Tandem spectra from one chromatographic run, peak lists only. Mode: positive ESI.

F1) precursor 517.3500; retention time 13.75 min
```text
- 507.6971 (50.0%)
- 477.4178 (61.1%)
- 477.0258 (100.0%)
- 245.2310 (66.6%)
- 89.0576 (58.3%)
```

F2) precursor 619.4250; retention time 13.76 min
```text
- 608.6245 (80.0%)
- 537.9286 (88.0%)
- 519.2303 (76.0%)
- 462.3602 (76.0%)
- 427.3473 (100.0%)
- 307.1823 (80.0%)
- 153.1058 (80.0%)
```

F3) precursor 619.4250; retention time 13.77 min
```text
- 547.4525 (83.3%)
- 413.4021 (80.0%)
- 411.7675 (63.3%)
- 336.3198 (60.0%)
- 123.1171 (100.0%)
```

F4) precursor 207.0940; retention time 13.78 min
```text
- 166.0976 (8.0%)
- 165.1236 (12.5%)
- 165.1112 (24.2%)
- 148.1152 (10.7%)
- 148.0981 (69.1%)
- 148.0874 (100.0%)
- 138.1263 (8.3%)
- 124.0888 (85.6%)
- 83.0674 (12.7%)
- 83.0630 (57.4%)
```

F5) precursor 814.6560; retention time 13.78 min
```text
- 814.6540 (100.0%)
- 757.6760 (4.0%)
- 655.7697 (5.3%)
- 561.3907 (4.4%)
- 541.0417 (3.3%)
- 496.6779 (3.5%)
```

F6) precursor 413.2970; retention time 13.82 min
```text
- 413.2962 (100.0%)
- 370.3000 (8.2%)
- 329.1236 (14.7%)
- 211.0354 (10.8%)
- 186.0674 (24.6%)
- 149.0213 (11.2%)
- 90.0932 (8.6%)
- 85.1016 (10.4%)
```

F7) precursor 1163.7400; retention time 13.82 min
```text
- 943.8273 (100.0%)
- 828.7986 (71.4%)
- 777.5453 (85.7%)
- 90.0265 (96.4%)
```

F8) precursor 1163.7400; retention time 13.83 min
```text
- 1163.7352 (100.0%)
- 1079.0321 (20.9%)
- 1071.7228 (26.7%)
- 865.6680 (20.9%)
- 587.8066 (33.7%)
```

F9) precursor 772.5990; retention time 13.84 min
```text
- 772.6071 (100.0%)
- 700.9583 (6.0%)
- 688.5297 (7.0%)
- 663.5089 (4.7%)
- 618.5216 (9.1%)
- 503.3008 (5.2%)
- 387.1238 (4.7%)
- 278.2240 (6.5%)
- 222.1076 (7.5%)
- 176.1174 (7.8%)
```

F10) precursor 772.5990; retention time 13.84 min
```text
- 772.6083 (100.0%)
- 745.9260 (9.7%)
- 726.4819 (7.1%)
- 651.2183 (6.0%)
- 463.3646 (5.7%)
- 332.2548 (6.0%)
- 306.1325 (9.7%)
- 125.1386 (7.4%)
```

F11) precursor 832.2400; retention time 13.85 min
```text
- 758.6204 (8.2%)
- 504.1128 (23.3%)
- 430.1024 (11.1%)
- 429.0849 (48.8%)
- 415.0435 (15.5%)
- 356.0746 (47.2%)
- 355.0887 (14.4%)
- 355.0691 (100.0%)
- 281.0544 (68.1%)
- 221.0798 (10.6%)
```

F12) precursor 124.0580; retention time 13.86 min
```text
- 109.0703 (33.0%)
- 108.0411 (16.9%)
- 107.0629 (47.3%)
- 83.0654 (55.3%)
- 83.0602 (100.0%)
- 81.0524 (16.9%)
- 66.0383 (25.0%)
```

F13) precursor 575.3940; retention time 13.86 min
```text
- 378.3739 (25.3%)
- 375.2415 (28.2%)
- 365.3051 (33.8%)
- 280.2042 (63.4%)
- 204.1129 (25.3%)
- 135.1237 (100.0%)
- 104.9993 (39.4%)
```

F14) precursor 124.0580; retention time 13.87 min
```text
- 109.0528 (13.2%)
- 107.0622 (56.6%)
- 91.0327 (12.5%)
- 84.0489 (33.6%)
- 83.0611 (100.0%)
- 81.0557 (16.5%)
- 66.0369 (12.5%)
```

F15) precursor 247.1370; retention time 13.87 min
```text
- 230.1960 (7.1%)
- 207.0316 (8.2%)
- 201.0493 (11.7%)
- 165.1454 (7.6%)
- 165.1203 (34.9%)
- 163.1015 (6.0%)
- 148.0826 (6.5%)
- 141.0135 (23.2%)
- 124.0882 (100.0%)
- 77.0429 (7.4%)
```

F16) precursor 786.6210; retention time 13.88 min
```text
- 786.6253 (100.0%)
- 664.4773 (4.6%)
- 663.4584 (4.8%)
- 648.0078 (7.8%)
- 644.4290 (5.0%)
- 551.3338 (5.4%)
- 537.4664 (4.0%)
- 525.4150 (4.2%)
- 513.3295 (19.4%)
- 117.0908 (4.0%)
```

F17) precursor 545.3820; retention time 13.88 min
```text
- 479.4342 (80.0%)
- 395.3687 (100.0%)
```

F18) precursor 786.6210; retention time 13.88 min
```text
- 786.6154 (100.0%)
- 767.8282 (7.2%)
- 740.6219 (7.2%)
- 565.5267 (7.9%)
- 565.3824 (7.5%)
- 530.3939 (6.6%)
- 258.2253 (10.5%)
- 124.0869 (8.2%)
- 98.0198 (9.2%)
- 73.0618 (7.2%)
```

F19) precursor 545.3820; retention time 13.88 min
```text
- 536.3058 (51.4%)
- 504.5381 (51.4%)
- 487.2663 (51.4%)
- 472.2955 (48.6%)
- 411.2243 (100.0%)
- 314.1761 (94.6%)
- 293.2658 (48.6%)
- 211.2074 (73.0%)
- 147.0640 (48.6%)
- 64.9788 (64.9%)
```

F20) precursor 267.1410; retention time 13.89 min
```text
- 226.1568 (6.8%)
- 224.1284 (4.9%)
- 163.0742 (4.9%)
- 159.0995 (7.3%)
- 121.1041 (6.0%)
- 98.9891 (84.0%)
- 98.9827 (100.0%)
- 80.9754 (11.4%)
```

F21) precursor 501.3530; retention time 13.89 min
```text
- 355.0619 (21.8%)
- 346.3065 (13.2%)
- 325.9070 (13.9%)
- 295.1871 (17.9%)
- 295.1683 (45.7%)
- 277.1758 (21.2%)
- 277.1649 (100.0%)
- 179.0549 (15.9%)
- 165.0536 (44.4%)
- 131.0934 (13.9%)
```

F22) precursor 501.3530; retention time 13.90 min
```text
- 443.3502 (41.2%)
- 424.2515 (23.5%)
- 296.1869 (48.3%)
- 295.1800 (100.0%)
- 284.2732 (23.5%)
- 277.1626 (58.8%)
- 165.0377 (56.5%)
- 156.0552 (21.2%)
- 143.0916 (21.2%)
- 71.0853 (28.2%)
```

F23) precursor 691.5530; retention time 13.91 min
```text
- 663.4119 (38.8%)
- 629.4798 (40.8%)
- 613.4807 (36.7%)
- 303.2165 (42.9%)
- 299.1934 (36.7%)
- 236.1318 (42.9%)
- 201.1678 (100.0%)
```

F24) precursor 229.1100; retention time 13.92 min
```text
- 188.1117 (6.7%)
- 172.1153 (5.6%)
- 172.0785 (5.0%)
- 158.0703 (6.1%)
- 148.0878 (100.0%)
- 132.0501 (6.7%)
- 131.0614 (5.0%)
- 119.0833 (5.3%)
- 107.0655 (13.1%)
- 107.0582 (10.8%)
```

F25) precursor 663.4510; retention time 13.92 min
```text
- 663.4539 (100.0%)
- 617.4780 (17.1%)
- 607.4047 (18.5%)
- 607.3692 (16.4%)
- 552.3466 (14.3%)
- 551.3250 (90.5%)
- 495.2535 (12.8%)
- 492.4692 (22.1%)
- 447.2712 (14.3%)
- 366.2559 (13.5%)
```

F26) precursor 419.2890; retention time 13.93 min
```text
- 393.2300 (10.6%)
- 387.9378 (4.7%)
- 376.2527 (11.0%)
- 362.1962 (4.9%)
- 331.2662 (7.3%)
- 199.1274 (4.7%)
- 171.1413 (4.5%)
- 149.0267 (100.0%)
- 121.0292 (4.5%)
- 85.0979 (6.6%)
```

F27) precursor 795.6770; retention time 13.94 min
```text
- 552.5645 (5.8%)
- 552.5207 (37.8%)
- 552.4980 (19.3%)
- 551.5045 (100.0%)
- 536.4294 (8.2%)
- 495.3949 (12.6%)
- 494.3942 (11.0%)
- 313.2739 (9.1%)
- 182.1284 (18.2%)
- 182.1160 (14.9%)
```

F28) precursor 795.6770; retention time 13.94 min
```text
- 750.6390 (10.2%)
- 552.5184 (28.6%)
- 552.4948 (16.5%)
- 551.5038 (100.0%)
- 522.4191 (6.3%)
- 315.1783 (8.6%)
- 228.1426 (10.9%)
- 182.1279 (7.3%)
- 182.1160 (15.2%)
- 87.0450 (5.2%)
```

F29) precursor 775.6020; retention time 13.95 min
```text
- 775.6087 (100.0%)
- 755.9044 (3.1%)
- 731.4237 (3.7%)
- 691.6826 (2.9%)
- 660.3005 (2.7%)
- 583.5760 (2.7%)
- 519.3679 (5.4%)
- 517.3792 (3.3%)
- 371.0978 (3.6%)
- 299.0457 (2.9%)
```

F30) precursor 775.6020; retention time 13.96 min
```text
- 775.6016 (100.0%)
- 694.9554 (3.6%)
- 687.4746 (5.6%)
- 624.5612 (6.7%)
- 547.2643 (4.3%)
- 534.3994 (16.5%)
- 491.3586 (5.2%)
- 404.2256 (9.7%)
- 277.1725 (3.4%)
- 197.0737 (4.5%)
```

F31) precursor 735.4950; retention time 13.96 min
```text
- 735.4942 (100.0%)
- 645.4951 (5.3%)
- 595.4264 (4.2%)
- 577.5072 (4.9%)
- 553.8784 (10.2%)
- 457.7974 (4.6%)
- 378.2826 (7.6%)
- 331.2477 (4.9%)
```

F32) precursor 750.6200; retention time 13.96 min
```text
- 750.6104 (7.1%)
- 679.4721 (5.6%)
- 552.5241 (13.9%)
- 552.5055 (9.3%)
- 552.4667 (11.4%)
- 551.5070 (100.0%)
- 494.3793 (22.4%)
- 313.2903 (7.5%)
- 256.1543 (4.7%)
- 182.1138 (6.4%)
```

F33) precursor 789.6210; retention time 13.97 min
```text
- 789.6182 (100.0%)
- 750.3891 (12.0%)
- 745.6236 (6.9%)
- 644.6802 (6.3%)
- 602.5057 (6.3%)
- 546.4066 (8.6%)
- 508.0580 (5.7%)
- 404.3582 (5.7%)
- 402.1663 (6.6%)
- 267.2693 (6.9%)
```

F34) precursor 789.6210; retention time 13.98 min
```text
- 789.6326 (100.0%)
- 772.6010 (4.9%)
- 710.2916 (19.5%)
- 706.0947 (3.9%)
- 540.1773 (8.1%)
- 368.2138 (4.1%)
- 255.1493 (3.7%)
- 225.1426 (4.1%)
- 175.1262 (3.9%)
- 101.0611 (5.3%)
```

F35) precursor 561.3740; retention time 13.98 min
```text
- 544.3150 (53.9%)
- 499.3536 (71.8%)
- 462.3277 (61.5%)
- 439.8057 (100.0%)
- 420.1466 (66.7%)
- 322.7119 (64.1%)
- 322.1759 (84.6%)
- 277.1874 (59.0%)
- 227.8574 (79.5%)
- 205.1203 (94.9%)
```

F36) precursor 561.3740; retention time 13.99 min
```text
- 561.3798 (100.0%)
- 478.2714 (10.9%)
- 418.2482 (10.4%)
- 307.2260 (9.4%)
- 261.0945 (9.4%)
- 198.1245 (14.1%)
- 89.0570 (9.4%)
```

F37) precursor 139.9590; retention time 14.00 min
```text
- 100.0821 (29.2%)
- 100.0751 (100.0%)
- 98.9916 (10.8%)
- 98.9850 (8.3%)
- 98.9631 (4.8%)
- 98.0561 (5.6%)
- 80.9773 (55.1%)
- 58.0286 (4.8%)
```

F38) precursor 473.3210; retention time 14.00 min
```text
- 460.0800 (51.1%)
- 456.2436 (46.5%)
- 433.1904 (46.5%)
- 418.2504 (41.9%)
- 302.7025 (100.0%)
- 268.2731 (41.9%)
- 207.1644 (41.9%)
```

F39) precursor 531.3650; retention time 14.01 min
```text
- 514.5042 (37.9%)
- 383.3169 (100.0%)
- 241.1254 (37.9%)
- 216.9887 (34.5%)
- 183.0688 (48.3%)
- 164.0334 (48.3%)
```

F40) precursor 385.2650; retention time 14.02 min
```text
- 367.1403 (45.0%)
- 352.2173 (62.5%)
- 255.1256 (57.5%)
- 238.1490 (50.0%)
- 200.2068 (50.0%)
- 173.1423 (100.0%)
```

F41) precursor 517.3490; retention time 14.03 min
```text
- 517.3568 (100.0%)
- 501.2918 (12.1%)
- 484.1351 (13.2%)
- 471.0104 (12.7%)
- 462.2416 (18.2%)
- 449.3013 (9.9%)
- 359.7423 (16.0%)
- 158.0966 (14.3%)
- 147.0757 (13.2%)
- 79.0550 (11.0%)
```

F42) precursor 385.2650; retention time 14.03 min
```text
- 354.2010 (25.5%)
- 345.1512 (22.3%)
- 217.0908 (22.3%)
- 215.0837 (19.1%)
- 209.1138 (25.5%)
- 204.1573 (100.0%)
- 160.9998 (73.4%)
- 152.0818 (24.5%)
- 148.1283 (21.3%)
```

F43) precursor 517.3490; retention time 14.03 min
```text
- 477.1280 (64.3%)
- 427.2343 (89.3%)
- 419.2309 (85.7%)
- 363.1984 (89.3%)
- 229.1085 (100.0%)
- 135.0752 (71.4%)
- 100.1081 (71.4%)
```

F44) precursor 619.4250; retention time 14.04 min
```text
- 619.4177 (100.0%)
- 489.4218 (11.8%)
- 419.2797 (21.6%)
- 340.2865 (15.7%)
- 304.2199 (13.8%)
- 153.0391 (13.1%)
- 100.1100 (13.1%)
```

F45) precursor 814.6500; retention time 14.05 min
```text
- 814.6544 (100.0%)
- 769.6176 (1.2%)
- 768.5286 (1.6%)
- 732.9274 (1.2%)
- 712.5315 (1.8%)
- 649.5661 (1.3%)
- 567.5446 (2.3%)
- 463.2095 (1.4%)
- 292.1982 (2.3%)
- 245.0866 (1.1%)
```

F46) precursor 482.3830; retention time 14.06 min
```text
- 442.3089 (12.3%)
- 441.3013 (100.0%)
- 284.0907 (5.2%)
- 283.1747 (4.2%)
- 193.1665 (7.5%)
- 177.1161 (10.8%)
- 133.0828 (4.0%)
- 131.0719 (5.2%)
- 89.0597 (7.9%)
- 71.0871 (5.0%)
```

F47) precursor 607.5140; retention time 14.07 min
```text
- 607.5128 (100.0%)
- 589.5599 (16.7%)
- 561.3618 (19.5%)
- 551.3421 (29.7%)
- 495.2599 (43.6%)
- 439.2168 (18.6%)
- 439.2030 (23.4%)
- 280.9614 (26.0%)
- 194.1550 (25.1%)
- 115.1077 (18.6%)
```

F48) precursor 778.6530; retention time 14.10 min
```text
- 552.5264 (13.3%)
- 552.4921 (7.5%)
- 551.5026 (49.4%)
- 522.4286 (6.8%)
- 522.4110 (17.3%)
- 509.4039 (6.0%)
- 508.3968 (8.7%)
- 313.2713 (6.6%)
- 210.1594 (26.5%)
- 210.1478 (100.0%)
```

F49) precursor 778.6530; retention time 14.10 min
```text
- 778.6601 (35.1%)
- 552.5100 (41.3%)
- 551.5038 (90.5%)
- 537.4413 (8.9%)
- 522.4197 (41.8%)
- 512.4029 (8.9%)
- 500.4070 (13.8%)
- 211.1530 (35.9%)
- 210.1501 (100.0%)
- 128.0772 (9.7%)
```

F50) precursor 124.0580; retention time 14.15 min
```text
- 110.0585 (11.7%)
- 109.0925 (16.4%)
- 108.0510 (26.3%)
- 107.0680 (22.3%)
- 107.0615 (54.0%)
- 96.0807 (11.7%)
- 94.0611 (11.7%)
- 83.0606 (100.0%)
- 83.0540 (12.9%)
- 66.0381 (13.5%)
```

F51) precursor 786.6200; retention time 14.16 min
```text
- 786.6243 (100.0%)
- 758.0200 (1.4%)
- 713.5261 (1.0%)
- 605.7994 (1.7%)
- 468.3461 (2.4%)
- 236.1228 (3.6%)
```

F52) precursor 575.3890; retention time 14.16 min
```text
- 507.3803 (69.0%)
- 445.1908 (62.1%)
- 377.1944 (93.1%)
- 343.0637 (65.5%)
- 341.9605 (72.4%)
- 312.2956 (75.9%)
- 275.1324 (100.0%)
- 261.0611 (75.9%)
- 223.8847 (86.2%)
```

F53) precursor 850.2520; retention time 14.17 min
```text
- 503.1118 (15.5%)
- 446.1221 (18.1%)
- 445.1227 (31.6%)
- 430.0864 (12.1%)
- 429.0866 (21.7%)
- 371.1013 (91.8%)
- 356.0700 (16.2%)
- 355.0720 (100.0%)
- 297.0838 (12.9%)
- 281.0535 (18.9%)
```

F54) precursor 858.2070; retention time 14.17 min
```text
- 858.2076 (100.0%)
- 820.6592 (2.6%)
- 727.5203 (2.6%)
- 671.4529 (2.3%)
- 667.4590 (1.4%)
- 563.5067 (1.5%)
- 489.5336 (2.2%)
- 412.3165 (2.5%)
- 394.3932 (2.1%)
- 356.0716 (2.1%)
```

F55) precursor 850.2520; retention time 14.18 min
```text
- 446.1209 (10.6%)
- 445.1206 (36.5%)
- 429.0893 (38.2%)
- 372.1148 (17.6%)
- 371.1024 (93.6%)
- 356.0670 (21.7%)
- 355.0719 (100.0%)
- 341.0222 (14.4%)
- 281.0536 (22.0%)
- 223.0659 (14.6%)
```

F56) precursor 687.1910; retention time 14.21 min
```text
- 687.1971 (11.0%)
- 433.0861 (11.2%)
- 432.0931 (57.4%)
- 431.0907 (100.0%)
- 430.0873 (31.2%)
- 358.0815 (18.8%)
- 357.0663 (16.7%)
- 355.0752 (28.4%)
- 344.0184 (10.9%)
- 341.0241 (10.9%)
```

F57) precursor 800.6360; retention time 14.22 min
```text
- 800.6411 (100.0%)
- 785.7846 (4.8%)
- 781.3229 (7.9%)
- 756.4286 (3.6%)
- 689.8538 (5.2%)
- 393.2833 (4.3%)
- 356.0782 (3.2%)
- 282.0552 (4.3%)
- 221.0734 (4.5%)
- 213.1278 (3.9%)
```

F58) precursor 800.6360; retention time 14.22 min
```text
- 800.6348 (100.0%)
- 719.9742 (5.2%)
- 660.8013 (5.0%)
- 508.2401 (4.5%)
- 475.0069 (6.6%)
- 460.9620 (5.7%)
- 436.2937 (21.3%)
- 431.1055 (13.5%)
- 429.0879 (4.7%)
- 271.1763 (5.7%)
```

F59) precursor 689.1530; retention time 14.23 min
```text
- 661.4188 (39.1%)
- 432.0901 (41.3%)
- 416.0355 (31.5%)
- 393.3099 (35.9%)
- 359.0780 (57.6%)
- 357.0815 (29.4%)
- 344.0386 (100.0%)
- 283.0687 (35.9%)
- 133.0886 (28.3%)
- 74.0971 (28.3%)
```

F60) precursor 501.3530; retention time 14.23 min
```text
- 493.1700 (17.1%)
- 458.3139 (53.0%)
- 326.9694 (21.4%)
- 295.1904 (20.6%)
- 295.1794 (100.0%)
- 295.1685 (71.3%)
- 277.1494 (20.5%)
- 234.1102 (27.4%)
- 221.0818 (28.2%)
- 111.1165 (22.2%)
```

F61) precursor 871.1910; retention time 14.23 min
```text
- 871.2011 (100.0%)
- 803.9408 (9.3%)
- 788.9672 (15.4%)
- 787.6491 (11.5%)
- 786.6401 (13.6%)
- 691.6335 (12.6%)
- 669.4415 (15.1%)
- 609.7648 (15.4%)
- 601.4153 (19.0%)
- 383.2224 (7.5%)
```

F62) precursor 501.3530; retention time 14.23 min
```text
- 441.3240 (10.0%)
- 370.7800 (18.7%)
- 319.9548 (8.6%)
- 295.1776 (100.0%)
- 285.1856 (10.0%)
- 281.0487 (8.6%)
- 277.1584 (9.6%)
```

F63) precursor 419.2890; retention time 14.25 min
```text
- 402.0009 (12.5%)
- 400.9796 (16.4%)
- 388.9344 (7.2%)
- 261.1801 (14.3%)
- 187.0764 (6.6%)
- 159.1130 (8.9%)
- 150.0244 (15.3%)
- 149.0316 (19.0%)
- 149.0233 (100.0%)
- 72.0942 (5.9%)
```

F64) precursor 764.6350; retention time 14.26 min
```text
- 718.4225 (4.8%)
- 552.5057 (13.6%)
- 551.5071 (100.0%)
- 526.4101 (4.8%)
- 509.4085 (5.2%)
- 508.4068 (13.5%)
- 397.2183 (8.1%)
- 196.1435 (9.5%)
- 196.1328 (15.8%)
- 114.0555 (7.8%)
```

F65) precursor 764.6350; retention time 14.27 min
```text
- 728.6915 (11.2%)
- 552.5206 (10.3%)
- 552.4899 (20.8%)
- 551.5213 (22.5%)
- 551.5004 (100.0%)
- 508.4161 (13.0%)
- 508.3889 (18.5%)
- 320.3293 (11.4%)
- 313.2696 (9.5%)
- 196.1324 (19.8%)
```

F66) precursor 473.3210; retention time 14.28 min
```text
- 456.2566 (75.0%)
- 446.2312 (78.6%)
- 418.3751 (78.6%)
- 388.1860 (75.0%)
- 377.1612 (96.4%)
- 341.9143 (71.4%)
- 315.1620 (89.3%)
- 231.1799 (100.0%)
- 131.0718 (85.7%)
```

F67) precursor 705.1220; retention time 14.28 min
```text
- 683.9939 (64.7%)
- 664.4521 (92.2%)
- 660.5113 (100.0%)
- 633.2147 (47.1%)
- 577.3689 (49.0%)
- 427.1192 (49.0%)
- 308.1298 (49.0%)
- 283.2681 (43.1%)
- 199.1430 (64.7%)
- 145.0973 (70.6%)
```

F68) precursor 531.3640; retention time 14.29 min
```text
- 442.2413 (56.8%)
- 402.9868 (70.3%)
- 393.1923 (59.5%)
- 376.2155 (100.0%)
- 368.7328 (54.0%)
- 303.2284 (51.3%)
```

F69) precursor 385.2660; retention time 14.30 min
```text
- 377.9179 (53.5%)
- 274.1235 (100.0%)
- 273.1288 (74.4%)
- 257.2073 (88.3%)
- 257.1553 (62.8%)
- 251.1566 (67.5%)
- 246.0033 (60.5%)
- 227.1821 (79.1%)
- 177.0741 (55.8%)
- 74.0997 (46.5%)
```

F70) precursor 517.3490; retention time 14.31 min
```text
- 487.2988 (66.7%)
- 478.2291 (66.7%)
- 473.3165 (100.0%)
- 334.3047 (66.7%)
- 281.0474 (63.3%)
- 176.1098 (76.7%)
- 149.1290 (60.0%)
- 73.0232 (60.0%)
```

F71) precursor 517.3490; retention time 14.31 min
```text
- 517.3497 (100.0%)
- 502.1282 (21.8%)
- 475.9874 (23.9%)
- 430.2676 (22.9%)
- 408.2419 (20.7%)
- 380.3208 (35.9%)
- 340.1895 (27.2%)
- 243.0385 (25.0%)
```

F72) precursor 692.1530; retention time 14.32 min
```text
- 657.6178 (100.0%)
- 653.0652 (27.5%)
- 610.9551 (42.9%)
- 610.8956 (22.0%)
- 603.8788 (27.5%)
- 585.0458 (23.1%)
- 544.3290 (23.1%)
- 526.3851 (22.0%)
- 519.7468 (33.0%)
- 186.9588 (22.0%)
```

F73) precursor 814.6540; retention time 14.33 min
```text
- 814.6609 (100.0%)
- 773.9738 (2.9%)
- 772.5745 (2.8%)
- 771.5052 (4.3%)
- 769.5308 (1.9%)
- 603.5443 (2.0%)
- 559.4249 (3.0%)
- 357.8897 (1.6%)
- 355.0721 (2.8%)
- 278.1773 (5.0%)
```

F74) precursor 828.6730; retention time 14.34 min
```text
- 828.6734 (100.0%)
- 788.9840 (4.3%)
- 755.5889 (6.2%)
- 323.1013 (4.8%)
- 156.9447 (5.7%)
```

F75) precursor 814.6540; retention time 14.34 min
```text
- 814.6545 (100.0%)
- 770.4901 (1.2%)
- 768.6257 (1.2%)
- 767.2295 (1.8%)
- 744.7883 (2.1%)
- 543.8090 (1.2%)
- 355.0929 (1.7%)
- 312.3411 (1.2%)
- 279.1346 (1.3%)
- 219.0556 (1.2%)
```

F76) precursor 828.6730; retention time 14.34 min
```text
- 828.6679 (100.0%)
- 740.5407 (7.9%)
- 665.4916 (4.1%)
- 656.5444 (4.7%)
- 586.4448 (6.5%)
- 531.3477 (4.7%)
- 327.9030 (3.6%)
- 311.3349 (3.2%)
- 255.1818 (4.8%)
- 85.1011 (3.6%)
```

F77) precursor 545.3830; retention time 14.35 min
```text
- 535.0557 (59.5%)
- 525.3033 (100.0%)
- 500.2703 (56.8%)
- 391.3160 (54.1%)
- 301.1431 (48.7%)
- 203.1379 (48.7%)
- 177.1600 (67.6%)
- 165.0918 (54.1%)
```

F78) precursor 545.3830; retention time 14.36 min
```text
- 524.3105 (43.5%)
- 499.3583 (84.8%)
- 395.2238 (45.7%)
- 117.9639 (100.0%)
```

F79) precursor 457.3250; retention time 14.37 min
```text
- 455.4328 (76.9%)
- 417.1937 (92.3%)
- 413.1429 (80.8%)
- 375.9608 (92.3%)
- 217.1087 (69.2%)
- 163.1551 (100.0%)
- 135.0799 (92.3%)
```

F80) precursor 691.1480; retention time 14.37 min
```text
- 655.5966 (43.5%)
- 645.5503 (56.5%)
- 499.5013 (71.8%)
- 326.2773 (100.0%)
- 309.1750 (41.3%)
```

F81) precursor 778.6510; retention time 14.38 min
```text
- 778.6517 (16.5%)
- 552.5141 (40.2%)
- 551.5042 (100.0%)
- 551.4825 (24.9%)
- 523.4190 (18.7%)
- 522.4382 (16.8%)
- 522.4167 (60.5%)
- 519.4602 (15.5%)
- 210.1546 (22.1%)
- 210.1468 (52.4%)
```

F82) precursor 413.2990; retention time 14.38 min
```text
- 413.2929 (100.0%)
- 405.7325 (38.1%)
- 397.2092 (46.3%)
- 321.1266 (29.8%)
- 312.1942 (41.4%)
- 309.1788 (34.8%)
- 281.0183 (33.1%)
- 71.0494 (34.8%)
- 64.9766 (29.8%)
```

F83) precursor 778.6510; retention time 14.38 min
```text
- 552.5135 (82.5%)
- 551.5031 (100.0%)
- 540.4443 (21.2%)
- 523.4303 (14.1%)
- 523.4105 (17.7%)
- 522.4296 (39.3%)
- 522.4071 (24.5%)
- 313.2843 (12.9%)
- 298.2618 (17.4%)
- 210.1534 (87.9%)
```

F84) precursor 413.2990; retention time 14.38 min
```text
- 287.7157 (92.0%)
- 287.1697 (84.0%)
- 233.1441 (100.0%)
- 217.1067 (72.0%)
- 179.0736 (92.0%)
- 145.0645 (84.0%)
```

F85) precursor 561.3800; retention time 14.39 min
```text
- 561.3757 (100.0%)
- 520.2984 (20.2%)
- 439.8334 (65.1%)
- 439.8079 (58.0%)
- 431.1592 (16.7%)
- 431.1430 (17.6%)
- 125.9407 (15.8%)
```

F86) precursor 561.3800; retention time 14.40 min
```text
- 526.2783 (50.0%)
- 517.2510 (47.6%)
- 516.2426 (47.6%)
- 466.3327 (47.6%)
- 437.7992 (47.6%)
- 431.3611 (100.0%)
- 430.2378 (52.4%)
- 349.3211 (52.4%)
- 349.2025 (61.9%)
```

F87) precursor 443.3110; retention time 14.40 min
```text
- 426.2512 (71.4%)
- 317.9680 (54.3%)
- 209.9516 (51.4%)
- 175.1554 (57.1%)
- 166.1163 (71.4%)
- 155.0365 (94.3%)
- 91.0601 (100.0%)
```

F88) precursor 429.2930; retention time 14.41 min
```text
- 327.1273 (100.0%)
- 159.0419 (100.0%)
```

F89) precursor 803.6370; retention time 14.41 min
```text
- 803.6382 (100.0%)
- 741.5690 (5.5%)
- 647.4938 (6.8%)
- 538.3908 (5.0%)
- 451.2737 (5.8%)
- 314.1929 (5.0%)
- 259.1397 (6.8%)
- 243.1567 (5.3%)
- 159.1157 (5.5%)
- 133.0917 (5.0%)
```

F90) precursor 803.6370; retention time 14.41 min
```text
- 762.9897 (97.1%)
- 759.6286 (55.9%)
- 758.5078 (85.3%)
- 708.9619 (55.9%)
- 703.4515 (58.8%)
- 570.2628 (61.8%)
- 515.4051 (55.9%)
- 371.2401 (100.0%)
- 250.1378 (55.9%)
- 221.0891 (55.9%)
```

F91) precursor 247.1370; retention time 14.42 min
```text
- 191.0087 (4.7%)
- 149.0946 (5.3%)
- 148.0911 (6.5%)
- 148.0842 (13.8%)
- 132.9852 (2.9%)
- 125.0923 (17.4%)
- 124.0862 (100.0%)
- 123.1195 (2.9%)
- 107.0566 (6.6%)
- 67.0361 (3.2%)
```

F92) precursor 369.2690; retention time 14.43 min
```text
- 330.0545 (42.2%)
- 281.1703 (44.5%)
- 276.1469 (46.7%)
- 248.1139 (51.1%)
- 234.1973 (53.4%)
- 207.1586 (100.0%)
- 207.0956 (42.2%)
- 193.0787 (40.0%)
- 164.0773 (51.1%)
- 137.1357 (71.1%)
```

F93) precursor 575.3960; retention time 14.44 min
```text
- 575.4006 (100.0%)
- 531.3456 (4.5%)
- 375.3647 (5.2%)
- 355.0852 (4.7%)
- 288.1750 (5.0%)
- 281.1331 (4.5%)
- 275.0514 (9.2%)
```

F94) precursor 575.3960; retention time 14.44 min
```text
- 575.4005 (100.0%)
- 560.2131 (7.0%)
- 525.3823 (8.5%)
- 455.0221 (6.1%)
- 407.1525 (18.4%)
- 339.1543 (7.0%)
- 323.1218 (5.8%)
- 211.0925 (6.1%)
- 199.1536 (6.4%)
- 148.9803 (7.0%)
```

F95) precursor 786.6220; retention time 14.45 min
```text
- 786.6295 (100.0%)
- 661.4761 (2.8%)
- 548.3082 (8.5%)
- 311.3548 (10.9%)
- 246.9306 (2.8%)
- 124.0824 (2.9%)
```

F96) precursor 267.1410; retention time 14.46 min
```text
- 163.0861 (7.2%)
- 163.0728 (8.1%)
- 98.9870 (100.0%)
- 96.0558 (7.5%)
- 80.9783 (15.6%)
- 80.9665 (5.2%)
```

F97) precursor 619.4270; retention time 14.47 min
```text
- 591.3159 (80.6%)
- 571.3480 (58.1%)
- 534.9675 (58.1%)
- 473.9957 (58.1%)
- 378.3390 (100.0%)
- 315.2036 (67.7%)
- 107.9639 (58.1%)
```

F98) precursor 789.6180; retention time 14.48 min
```text
- 789.6259 (100.0%)
- 771.6150 (6.4%)
- 661.4431 (5.5%)
- 621.4457 (5.2%)
- 598.2884 (6.1%)
- 494.3896 (5.8%)
- 445.0920 (5.8%)
```

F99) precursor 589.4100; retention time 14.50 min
```text
- 589.4022 (81.8%)
- 571.4695 (59.5%)
- 548.2740 (25.3%)
- 507.7974 (26.6%)
- 461.0237 (24.1%)
- 390.3864 (31.6%)
- 323.1881 (25.3%)
- 323.1463 (22.8%)
- 311.2166 (38.0%)
- 177.1215 (100.0%)
```

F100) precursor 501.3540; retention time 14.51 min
```text
- 455.3011 (42.1%)
- 359.1706 (31.6%)
- 341.0289 (42.1%)
- 296.1809 (45.6%)
- 295.1726 (36.8%)
- 277.1602 (100.0%)
- 271.1559 (31.6%)
- 165.0405 (33.3%)
- 135.0905 (43.9%)
```

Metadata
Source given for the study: cover crops
Preparation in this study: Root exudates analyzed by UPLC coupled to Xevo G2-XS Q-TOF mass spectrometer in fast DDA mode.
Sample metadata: material: root exudate
Data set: CoverCrop RootExudates LCMS/MS DDA
Accession: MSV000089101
